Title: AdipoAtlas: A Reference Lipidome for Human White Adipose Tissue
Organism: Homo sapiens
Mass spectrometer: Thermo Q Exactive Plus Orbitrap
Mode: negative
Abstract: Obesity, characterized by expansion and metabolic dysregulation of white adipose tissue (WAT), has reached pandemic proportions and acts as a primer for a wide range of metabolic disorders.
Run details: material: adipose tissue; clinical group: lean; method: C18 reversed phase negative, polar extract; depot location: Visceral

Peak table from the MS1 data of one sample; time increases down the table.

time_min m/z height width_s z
27.70 176.869 3.3e5 16 -
27.70 396.868 9.8e4 9 -
27.70 723.771 3.9e4 12 -
27.71 260.852 2.0e5 15 -
27.71 350.871 1.6e5 31 -
27.71 114.939 1.5e5 12 -
27.71 398.865 5.5e4 9 -
27.71 463.795 4.9e4 11 -
27.71 374.837 4.4e4 9 -
27.71 550.753 4.0e4 8 -
27.71 227.820 3.9e4 24 -
27.71 695.724 3.4e4 7 -
27.72 198.922 3.1e5 12 -
27.72 132.879 2.9e5 16 -
27.72 525.826 1.7e5 18 -
27.72 189.863 8.7e4 15 -
27.72 130.967 7.2e4 38 -
27.72 440.803 6.9e4 9 -
27.72 635.751 5.5e4 11 -
27.72 266.910 4.4e4 11 -
27.72 157.931 4.3e4 7 -
27.72 113.941 4.3e4 9 -
27.72 326.849 3.8e4 9 -
27.73 216.863 8.7e5 12 1
27.73 220.859 2.1e5 16 -
27.73 153.933 1.8e5 25 -
27.73 503.796 1.2e5 18 1
27.73 397.866 1.1e5 24 -
27.73 191.861 7.4e4 13 -
27.73 126.867 6.9e4 13 -
27.73 549.793 6.1e4 10 -
27.73 565.766 5.7e4 9 -
27.73 531.782 5.5e4 16 -
27.73 352.847 5.2e4 8 -
27.73 324.852 4.4e4 10 -
27.73 328.848 3.4e4 5 -
27.74 327.881 3.4e5 17 -
27.74 284.881 1.8e5 18 -
27.74 437.806 6.9e4 14 -
27.74 551.790 6.9e4 8 1
